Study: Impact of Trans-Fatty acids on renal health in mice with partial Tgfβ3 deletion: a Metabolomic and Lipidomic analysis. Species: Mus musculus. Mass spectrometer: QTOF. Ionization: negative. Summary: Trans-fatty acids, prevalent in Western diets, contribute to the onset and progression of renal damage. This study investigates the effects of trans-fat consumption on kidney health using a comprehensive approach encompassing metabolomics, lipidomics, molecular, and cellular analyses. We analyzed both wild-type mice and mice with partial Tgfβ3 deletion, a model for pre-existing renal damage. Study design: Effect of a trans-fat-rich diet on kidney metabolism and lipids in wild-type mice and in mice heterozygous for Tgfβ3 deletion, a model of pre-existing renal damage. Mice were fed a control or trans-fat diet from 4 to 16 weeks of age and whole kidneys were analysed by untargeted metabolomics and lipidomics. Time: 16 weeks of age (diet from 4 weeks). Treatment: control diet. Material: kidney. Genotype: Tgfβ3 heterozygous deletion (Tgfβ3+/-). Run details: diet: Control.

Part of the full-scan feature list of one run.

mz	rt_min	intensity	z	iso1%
548.263	0.86	1.2e3	-	-
353.048	0.86	1.2e3	-	-
255.066	0.86	1.1e3	-	-
444.029	0.86	1.1e3	-	-
299.029	0.86	1.1e3	-	-
546.247	0.86	1.1e3	-	-
99.082	0.86	1.0e3	-	-
209.118	0.86	9.4e2	-	-
771.387	0.88	3.9e3	1	42
197.061	0.88	3.2e3	-	-
598.246	0.88	3.1e3	1	30
329.234	0.88	3.1e3	-	-
559.204	0.88	2.7e3	-	-
128.959	0.88	2.5e3	-	-
582.274	0.88	2.2e3	-	-
401.020	0.88	2.2e3	-	-
311.085	0.88	1.9e3	-	-
629.134	0.88	1.5e3	-	-
281.141	0.88	1.5e3	-	-
342.004	0.88	1.5e3	-	-
154.062	0.88	1.4e3	-	-
215.129	0.88	1.4e3	-	-
178.993	0.88	1.3e3	-	-
263.128	0.88	1.2e3	-	-
137.025	0.88	1.1e3	-	-
456.021	0.88	1.1e3	-	-
242.986	0.88	1.1e3	-	-
209.083	0.88	1.1e3	-	-
225.055	0.88	1.0e3	-	-
572.262	0.88	9.7e2	-	-
165.980	0.88	9.4e2	-	-
215.052	0.90	3.4e3	-	-
340.998	0.90	2.9e3	-	-
132.868	0.90	2.5e3	-	-
151.039	0.90	1.9e3	-	-
169.087	0.90	1.6e3	-	-
218.984	0.90	1.3e3	-	-
136.863	0.90	1.2e3	-	-
372.963	0.90	1.2e3	-	-
386.061	0.90	1.2e3	-	-
